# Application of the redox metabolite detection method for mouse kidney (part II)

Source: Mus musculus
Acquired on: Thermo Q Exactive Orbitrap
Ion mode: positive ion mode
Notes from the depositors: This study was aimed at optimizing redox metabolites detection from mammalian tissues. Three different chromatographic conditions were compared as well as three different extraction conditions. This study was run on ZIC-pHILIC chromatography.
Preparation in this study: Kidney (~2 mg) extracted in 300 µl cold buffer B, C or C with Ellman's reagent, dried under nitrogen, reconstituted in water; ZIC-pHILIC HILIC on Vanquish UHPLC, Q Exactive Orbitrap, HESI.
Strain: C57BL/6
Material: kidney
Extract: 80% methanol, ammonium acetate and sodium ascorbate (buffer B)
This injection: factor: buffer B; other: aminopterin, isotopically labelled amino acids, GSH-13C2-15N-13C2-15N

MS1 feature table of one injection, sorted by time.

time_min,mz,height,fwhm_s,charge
7.11,336.105,3.6e4,34,-
7.11,539.164,3.5e4,45,-
7.13,170.087,1.8e5,6,-
7.13,368.192,5.7e4,10,-
7.13,111.117,4.6e4,18,-
7.13,164.074,3.7e4,12,-
7.13,200.128,3.6e4,40,-
7.16,288.203,1.3e5,24,-
7.16,147.076,6.3e4,24,-
7.16,127.112,5.0e4,76,-
7.16,251.047,4.3e4,72,-
7.16,160.133,4.3e4,25,-
7.18,227.114,1.3e5,19,-
7.18,100.039,3.6e4,10,-
7.21,808.147,3.1e5,16,1
7.21,187.108,6.4e4,19,-
7.21,310.176,5.3e4,12,-
7.21,147.047,5.1e4,10,-
7.21,128.071,4.0e4,88,-
7.21,220.178,4.0e4,46,-
7.21,87.350,3.8e4,12,-
7.21,448.350,3.7e4,49,-
7.21,276.144,3.6e4,10,-
7.23,322.055,3.8e5,19,-
7.23,439.102,3.3e5,18,1
7.23,348.070,2.1e5,18,-
7.23,266.076,1.6e5,13,-
7.23,830.130,9.9e4,18,-
7.23,354.103,7.5e4,42,-
7.23,277.089,5.7e4,10,-
7.23,87.351,5.4e4,15,-
7.23,74.098,4.9e4,18,-
7.23,223.064,4.1e4,57,-
7.23,305.252,3.5e4,10,-
7.26,146.027,1.6e5,99,-
7.26,217.155,8.6e4,22,-
7.26,257.124,7.4e4,21,-
7.26,852.111,6.2e4,12,-
7.26,612.183,4.2e4,37,-
7.26,157.086,4.1e4,51,-
